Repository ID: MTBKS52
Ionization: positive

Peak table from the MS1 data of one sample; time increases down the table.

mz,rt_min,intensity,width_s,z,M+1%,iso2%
555.527,17.41,2.9e1,13,-,-,-
509.448,17.41,2.4e1,4,-,-,-
678.622,17.42,8.0e1,7,-,-,-
690.613,17.42,7.4e1,10,-,-,-
551.500,17.42,4.5e1,3,-,-,-
572.473,17.42,4.2e1,5,-,-,-
546.458,17.42,3.8e1,5,-,-,-
480.424,17.42,2.4e1,7,-,-,-
680.612,17.43,7.2e1,10,-,-,-
595.545,17.43,6.9e1,13,-,-,-
716.635,17.43,4.4e1,5,-,-,-
693.647,17.43,3.1e1,4,-,-,-
701.620,17.43,2.9e1,3,-,-,-
124.091,17.43,1.6e1,5,-,-,-
674.594,17.44,8.1e1,25,-,-,-
771.393,17.44,7.1e1,3,-,-,-
621.561,17.44,6.9e1,16,-,-,-
565.508,17.44,5.0e1,5,-,-,-
528.493,17.44,3.9e1,3,-,-,-
523.467,17.44,3.5e1,4,-,-,-
641.504,17.44,3.5e1,6,-,-,-
482.440,17.44,2.3e1,5,-,-,-
676.615,17.45,8.0e1,5,-,-,-
630.539,17.45,7.1e1,4,-,-,-
524.479,17.45,6.5e1,29,-,-,-
615.512,17.45,5.4e1,10,-,-,-
728.648,17.45,3.5e1,5,-,-,-
532.453,17.45,2.9e1,9,-,-,-
576.502,17.45,8.5e1,32,-,-,-
601.492,17.45,6.4e1,21,-,-,-
637.581,17.45,5.9e1,7,-,-,-
526.488,17.45,5.5e1,9,-,-,-
569.540,17.45,4.5e1,12,-,-,-
197.974,17.45,2.5e1,13,-,-,-
552.507,17.46,8.9e1,27,-,-,-
579.503,17.46,6.5e1,6,-,-,-
562.482,17.46,6.4e1,4,-,-,-
540.514,17.46,6.2e1,7,-,-,-
631.548,17.46,5.5e1,7,-,-,-
577.498,17.46,5.5e1,5,-,-,-
567.515,17.46,5.3e1,8,-,-,-
1021.550,17.46,5.2e1,10,1,69,31
668.576,17.46,5.1e1,7,-,-,-
682.590,17.46,5.0e1,6,-,-,-
565.496,17.46,4.7e1,5,-,-,-
643.536,17.46,4.6e1,20,-,-,-
773.730,17.46,2.3e1,8,-,-,-
673.818,17.46,1.8e1,4,-,-,-
632.559,17.47,9.0e1,20,-,-,-
623.571,17.47,5.7e1,6,-,-,-
640.544,17.47,4.9e1,5,-,-,-
510.461,17.47,4.6e1,5,-,-,-
684.574,17.47,4.4e1,7,-,-,-
362.902,17.47,4.0e1,4,-,-,-
590.518,17.48,9.2e1,5,-,-,-
644.543,17.48,8.1e1,4,-,-,-
430.889,17.48,6.4e1,6,-,-,-
698.594,17.48,4.0e1,5,-,-,-
549.470,17.48,3.9e1,9,-,-,-
561.464,17.48,3.6e1,6,-,-,-
644.556,17.49,8.2e1,5,-,-,-
568.531,17.49,7.8e1,31,-,-,-
560.469,17.49,4.6e1,6,-,-,-
710.618,17.49,3.5e1,5,-,-,-
595.554,17.50,5.7e1,4,-,-,-
655.540,17.50,3.9e1,6,-,-,-
215.121,17.50,2.9e1,8,-,-,-
511.465,17.50,2.3e1,9,-,-,-
630.531,17.50,8.4e1,6,-,-,-
616.519,17.50,7.8e1,6,-,-,-
562.489,17.50,7.5e1,8,-,-,-
633.551,17.50,7.4e1,6,-,-,-
538.493,17.50,7.1e1,3,-,-,-
627.507,17.50,5.1e1,5,-,-,-
575.477,17.50,4.8e1,3,-,-,-
614.509,17.50,4.8e1,6,-,-,-
611.572,17.50,4.7e1,11,-,-,-
657.546,17.50,4.2e1,21,-,-,-
625.591,17.50,3.7e1,3,-,-,-
613.491,17.50,3.7e1,5,-,-,-
726.609,17.50,2.9e1,6,-,-,-
739.629,17.50,1.8e1,4,-,-,-
662.596,17.51,9.0e1,7,-,-,-
689.628,17.51,4.3e1,4,-,-,-
532.442,17.51,3.8e1,3,-,-,-
587.470,17.51,3.5e1,6,-,-,-
556.527,17.51,3.5e1,7,-,-,-
545.438,17.51,2.9e1,4,-,-,-
517.410,17.51,2.5e1,6,-,-,-
568.539,17.52,7.4e1,11,-,-,-
581.535,17.52,6.6e1,19,-,-,-
273.158,17.52,4.7e1,17,-,-,-
572.467,17.52,3.9e1,4,-,-,-
730.647,17.52,3.7e1,4,-,-,-
443.290,17.52,3.2e1,7,-,-,-
595.547,17.53,6.7e1,9,-,-,-
602.518,17.53,6.5e1,4,-,-,-
702.614,17.53,5.9e1,9,-,-,-
686.591,17.53,4.7e1,3,-,-,-
469.896,17.53,3.8e1,7,-,-,-
480.414,17.53,2.7e1,5,-,-,-
610.566,17.54,9.0e1,10,-,-,-
624.579,17.54,8.4e1,7,-,-,-
635.570,17.54,8.2e1,20,-,-,-
672.586,17.54,5.7e1,7,-,-,-
623.578,17.54,5.3e1,12,-,-,-
567.519,17.54,5.3e1,3,-,-,-
563.490,17.54,5.3e1,5,-,-,-
669.554,17.54,3.8e1,9,-,-,-
519.432,17.54,2.8e1,5,-,-,-
726.625,17.54,2.5e1,6,-,-,-
492.421,17.54,2.2e1,5,-,-,-
564.509,17.55,7.8e1,6,-,-,-
609.549,17.55,7.1e1,7,-,-,-
694.627,17.55,6.7e1,4,-,-,-
605.522,17.55,6.1e1,8,-,-,-
670.567,17.55,5.5e1,3,-,-,-
714.631,17.55,4.5e1,9,-,-,-
1022.558,17.55,3.6e1,11,-,-,-
583.553,17.55,3.6e1,4,-,-,-
518.432,17.55,2.7e1,12,-,-,-
544.446,17.55,2.5e1,6,-,-,-
596.558,17.56,9.2e1,26,-,-,-
674.590,17.56,7.5e1,5,-,-,-
658.573,17.56,7.0e1,5,-,-,-
690.628,17.56,6.6e1,5,-,-,-
603.521,17.56,6.3e1,7,-,-,-
718.643,17.56,5.5e1,5,-,-,-
617.514,17.56,4.9e1,4,-,-,-
629.521,17.56,4.6e1,11,-,-,-
700.609,17.56,4.6e1,5,-,-,-
551.487,17.56,4.5e1,12,-,-,-
702.631,17.56,4.5e1,6,-,-,-
627.520,17.56,4.1e1,5,-,-,-
498.463,17.56,3.2e1,12,-,-,-
547.452,17.56,3.1e1,7,-,-,-
685.598,17.56,3.0e1,4,-,-,-
533.453,17.56,2.8e1,4,-,-,-
618.538,17.56,8.9e1,16,-,-,-
550.497,17.56,8.6e1,10,-,-,-
638.599,17.56,7.7e1,11,-,-,-
591.511,17.56,6.5e1,8,-,-,-
649.585,17.56,5.8e1,3,-,-,-
651.595,17.56,5.1e1,6,-,-,-
633.568,17.56,5.0e1,5,-,-,-
615.500,17.56,5.0e1,15,-,-,-
182.186,17.56,4.1e1,4,-,-,-
691.645,17.56,3.6e1,6,-,-,-
304.963,17.56,2.9e1,6,-,-,-
124.090,17.56,1.8e1,3,-,-,-
564.501,17.57,7.4e1,9,-,-,-
576.506,17.57,7.1e1,9,-,-,-
538.495,17.57,7.0e1,6,-,-,-
605.535,17.57,6.3e1,3,-,-,-
560.478,17.57,5.3e1,6,-,-,-
522.466,17.57,5.3e1,17,-,-,-
186.148,17.57,3.8e1,4,-,-,-
541.510,17.57,2.9e1,6,-,-,-
523.462,17.57,2.9e1,4,-,-,-
494.439,17.57,2.4e1,3,-,-,-
729.612,17.57,2.1e1,4,-,-,-
687.606,17.57,2.1e1,3,-,-,-
565.501,17.58,5.0e1,4,-,-,-
102.132,17.58,4.1e1,9,-,-,-
509.456,17.58,2.3e1,6,-,-,-
530.795,17.58,2.3e1,4,-,-,-
602.502,17.59,7.8e1,6,-,-,-
582.543,17.59,7.4e1,4,1,52,-
660.580,17.59,7.1e1,3,-,-,-
524.482,17.59,5.2e1,5,-,-,-
682.584,17.59,4.8e1,6,-,-,-
619.546,17.59,4.5e1,6,-,-,-
421.301,17.59,2.2e1,5,-,-,-
441.280,17.60,5.0e1,4,-,-,-
681.567,17.60,2.1e1,4,-,-,-
508.894,17.60,1.7e1,6,-,-,-
103.960,17.61,8.4e1,5,-,-,-
105.959,17.61,5.1e1,4,-,-,-
539.492,17.61,3.8e1,4,-,-,-
526.499,17.61,3.7e1,8,-,-,-
615.518,17.61,3.4e1,6,-,-,-
661.440,17.61,1.7e1,6,-,-,-
672.568,17.61,5.1e1,10,-,-,-
556.531,17.61,3.1e1,3,-,-,-
612.496,17.61,2.8e1,4,-,-,-
762.700,17.61,2.0e1,4,-,-,-
722.363,17.61,1.6e1,9,-,-,-
427.273,17.61,1.5e1,5,-,-,-
607.555,17.62,5.4e1,4,-,-,-
653.528,17.62,2.8e1,6,-,-,-
421.310,17.62,1.6e1,2,-,-,-
401.908,17.63,6.0e1,5,-,-,-
102.097,17.63,1.6e1,5,-,-,-
802.723,17.64,6.9e1,7,-,-,-
469.896,17.64,6.1e1,5,-,-,-
707.601,17.64,4.4e1,6,-,-,-
710.602,17.64,3.4e1,5,-,-,-
576.495,17.65,7.0e1,8,-,-,-
658.563,17.65,5.9e1,3,-,-,-
656.562,17.65,5.1e1,5,-,-,-
574.495,17.65,4.4e1,4,-,-,-
508.447,17.65,3.3e1,4,-,-,-
338.332,17.65,1.8e1,8,-,-,-
590.510,17.66,7.6e1,8,-,-,-
673.835,17.66,5.4e1,4,-,-,-
401.918,17.66,5.0e1,14,-,-,-
1074.652,17.66,4.4e1,10,-,-,-
548.472,17.66,4.1e1,3,-,-,-
567.846,17.66,2.0e1,4,-,-,-
1221.641,17.67,3.9e1,9,-,-,-
601.502,17.67,3.7e1,6,-,-,-
1353.631,17.67,2.5e1,6,-,-,-
652.588,17.67,7.4e1,5,-,-,-
741.810,17.67,6.7e1,11,-,-,-
605.855,17.67,6.2e1,6,-,-,-
554.535,17.67,4.6e1,3,-,-,-
614.513,17.67,4.5e1,3,-,-,-
589.507,17.67,4.2e1,3,-,-,-
1149.685,17.67,3.2e1,8,-,-,-
1221.620,17.67,2.9e1,5,-,-,-
1178.662,17.68,5.2e1,8,-,-,-
870.700,17.68,5.1e1,5,-,-,-
562.491,17.68,5.1e1,4,-,-,-
1246.641,17.68,5.0e1,7,-,-,-
877.775,17.68,4.9e1,11,-,-,-
649.589,17.68,4.5e1,2,-,-,-
945.742,17.68,4.3e1,8,-,-,-
684.574,17.68,4.0e1,8,1,47,-
1346.582,17.68,2.7e1,9,-,-,-
803.726,17.68,2.3e1,7,-,-,-
215.124,17.68,2.1e1,4,-,-,-
1008.688,17.68,1.8e1,4,-,-,-
469.888,17.69,8.5e1,3,-,-,-
618.547,17.69,8.0e1,9,-,-,-
688.595,17.69,6.5e1,5,-,-,-
1006.656,17.69,5.0e1,10,-,-,-
945.757,17.69,4.8e1,10,-,-,-
1222.646,17.69,3.0e1,5,-,-,-
1414.536,17.69,2.4e1,6,-,-,-
909.711,17.69,2.4e1,7,-,-,-
650.801,17.69,2.1e1,5,-,-,-
1042.711,17.70,8.4e1,9,-,-,-
1110.698,17.70,6.5e1,7,-,-,-
633.550,17.70,5.4e1,7,-,-,-
697.596,17.70,3.2e1,4,-,-,-
773.746,17.70,2.8e1,4,-,-,-
646.566,17.71,8.1e1,7,-,-,-
610.569,17.71,7.8e1,6,-,-,-
1110.681,17.71,7.2e1,9,-,-,-
809.788,17.71,6.0e1,8,-,-,-
563.487,17.71,4.7e1,6,-,-,-
938.684,17.71,4.5e1,4,-,-,-
598.522,17.72,4.9e1,4,-,-,-
938.672,17.72,4.8e1,8,-,-,-
613.510,17.72,4.7e1,3,-,-,-
600.498,17.72,4.6e1,7,-,-,-
703.822,17.72,2.3e1,4,-,-,-
871.713,17.72,1.9e1,7,-,-,-
630.543,17.72,6.3e1,7,-,-,-
537.874,17.72,5.7e1,8,-,-,-
605.852,17.72,5.6e1,5,-,-,-
673.838,17.72,5.6e1,4,-,-,-
668.568,17.72,5.4e1,8,-,-,-
1210.607,17.72,4.0e1,11,-,-,-
413.251,17.72,3.7e1,7,-,-,-
677.517,17.72,2.5e1,5,-,-,-
740.621,17.72,2.1e1,4,-,-,-
637.590,17.73,6.0e1,8,-,-,-
567.511,17.73,4.6e1,7,-,-,-
880.726,17.73,1.6e1,5,-,-,-
610.577,17.74,7.4e1,11,-,-,-
664.610,17.74,7.1e1,6,-,-,-
644.554,17.74,6.8e1,7,-,-,-
526.490,17.74,4.9e1,6,-,-,-
670.572,17.74,4.3e1,6,-,-,-
677.617,17.74,3.6e1,5,-,-,-
1021.547,17.74,3.5e1,5,-,-,-
728.660,17.74,3.3e1,8,-,-,-
532.440,17.74,2.9e1,12,-,-,-
771.782,17.74,1.9e1,3,-,-,-
1317.581,17.74,1.6e1,6,-,-,-
1249.587,17.74,1.6e1,5,-,-,-
634.565,17.75,9.3e1,10,-,-,-
592.528,17.75,9.0e1,5,-,-,-
648.590,17.75,8.6e1,4,-,-,-
604.528,17.75,8.5e1,17,-,-,-
552.512,17.75,7.2e1,9,-,-,-
633.562,17.75,6.1e1,3,-,-,-
550.488,17.75,5.6e1,5,-,-,-
628.527,17.75,5.4e1,7,-,-,-
524.476,17.75,4.8e1,5,-,-,-
587.468,17.75,4.2e1,5,-,-,-
575.487,17.75,4.1e1,7,-,-,-
522.457,17.75,3.8e1,8,-,-,-
510.466,17.75,3.6e1,4,-,-,-
839.757,17.75,3.4e1,3,-,-,-
326.864,17.75,2.4e1,9,-,-,-
646.576,17.76,8.4e1,12,1,64,100
593.533,17.76,7.1e1,6,-,-,-
616.525,17.76,7.0e1,10,-,-,-
538.488,17.76,6.7e1,5,-,-,-
688.610,17.76,6.4e1,3,-,-,-
609.566,17.76,6.2e1,11,-,-,-
588.501,17.76,6.1e1,8,-,-,-
621.554,17.76,5.9e1,5,-,-,-
659.561,17.76,4.3e1,5,-,-,-
626.509,17.76,3.4e1,5,-,-,-
556.534,17.76,3.2e1,4,-,-,-
1045.690,17.76,2.6e1,5,-,-,-
796.696,17.76,2.0e1,3,-,-,-
690.616,17.77,6.5e1,4,-,-,-
692.634,17.77,6.1e1,4,-,-,-
595.542,17.77,5.4e1,4,-,-,-
545.445,17.77,2.5e1,6,-,-,-
531.419,17.77,2.3e1,5,-,-,-
705.786,17.77,1.9e1,5,-,-,-
662.593,17.78,8.3e1,7,-,-,-
582.540,17.78,6.8e1,4,-,-,-
553.504,17.78,4.1e1,8,-,-,-
728.639,17.78,3.9e1,5,-,-,-
533.434,17.78,3.4e1,3,-,-,-
712.598,17.78,2.8e1,3,-,-,-
715.631,17.78,2.5e1,4,-,-,-
484.462,17.78,1.5e1,4,-,-,-
605.522,17.78,6.1e1,7,-,-,-
537.869,17.78,4.5e1,3,-,-,-
547.452,17.78,2.6e1,8,-,-,-
544.447,17.78,2.5e1,5,-,-,-
215.120,17.78,2.3e1,4,-,-,-
578.518,17.79,8.3e1,5,-,-,-
546.454,17.79,3.3e1,14,-,-,-
105.960,17.81,6.4e1,4,-,-,-
102.035,17.82,8.7e1,3,-,-,-
295.870,17.82,8.4e1,2,-,-,-
308.877,17.82,7.7e1,2,-,-,-
101.012,17.82,2.7e1,2,-,-,-
625.589,17.82,2.6e1,3,-,-,-
421.770,17.83,8.0e1,3,-,-,-
102.512,17.83,5.9e1,3,-,-,-
140.958,17.83,5.6e1,8,-,-,-
304.874,17.83,5.4e1,2,-,-,-
137.969,17.83,5.2e1,4,-,-,-
121.961,17.83,4.1e1,2,-,-,-
286.881,17.83,7.2e1,4,-,-,-
272.874,17.83,6.2e1,3,-,-,-
183.964,17.83,4.4e1,5,-,-,-
124.962,17.83,2.6e1,9,-,-,-
274.850,17.84,8.3e1,6,-,-,-
165.984,17.84,7.7e1,6,-,-,-
270.877,17.84,7.1e1,7,-,-,-
158.003,17.84,6.5e1,4,-,-,-
163.990,17.84,1.6e1,7,-,-,-
356.799,17.86,2.0e1,5,-,-,-
341.792,17.88,7.5e1,5,-,-,-
254.906,17.88,7.1e1,5,-,-,-
458.700,17.88,3.7e1,5,-,-,-
230.886,17.88,1.4e1,3,-,-,-
253.902,17.89,7.6e1,4,-,-,-
239.884,17.89,6.6e1,5,-,-,-
354.818,17.89,6.2e1,4,-,-,-
174.952,17.89,3.8e1,6,-,-,-
312.795,17.89,3.3e1,3,-,-,-
525.656,17.89,2.9e1,4,-,-,-
131.933,17.89,6.0e1,4,-,-,-
130.011,17.89,3.6e1,6,-,-,-
358.796,17.89,3.6e1,4,-,-,-
133.932,17.89,2.9e1,4,-,-,-
199.976,17.89,2.2e1,3,-,-,-
248.850,17.89,1.9e1,3,-,-,-
139.468,17.89,1.6e1,6,-,-,-
490.792,17.90,1.4e1,4,-,-,-
149.954,17.91,4.5e1,5,-,-,-
102.020,17.91,3.1e1,5,-,-,-
303.873,17.92,7.4e1,9,-,-,-
111.521,17.92,1.9e1,5,-,-,-
156.971,17.93,4.5e1,8,-,-,-
259.875,17.93,4.2e1,6,-,-,-
408.761,17.94,4.6e1,8,-,-,-
145.934,17.94,4.2e1,7,-,-,-
300.882,17.94,2.6e1,5,-,-,-
187.955,17.94,2.1e1,6,-,-,-
159.967,17.94,6.3e1,17,-,-,-
287.875,17.94,4.9e1,6,-,-,-
110.523,17.94,3.9e1,9,-,-,-
112.963,17.95,6.3e1,8,-,-,-
169.977,17.95,6.1e1,14,-,-,-
217.857,17.95,1.5e1,5,-,-,-
276.894,17.95,1.4e1,4,-,-,-
142.961,17.96,6.5e1,4,-,-,-
139.968,17.96,5.9e1,5,-,-,-
256.876,17.96,2.4e1,4,-,-,-
151.952,17.96,1.7e1,6,-,-,-
130.008,17.97,2.1e1,4,-,-,-
127.455,17.97,1.7e1,6,-,-,-
236.937,17.97,1.5e1,4,-,-,-
147.969,17.98,6.2e1,9,-,-,-
109.023,17.98,1.8e1,8,-,-,-
153.952,17.98,1.8e1,4,-,-,-
127.459,17.98,1.8e1,5,-,-,-
338.826,17.99,3.5e1,13,-,-,-
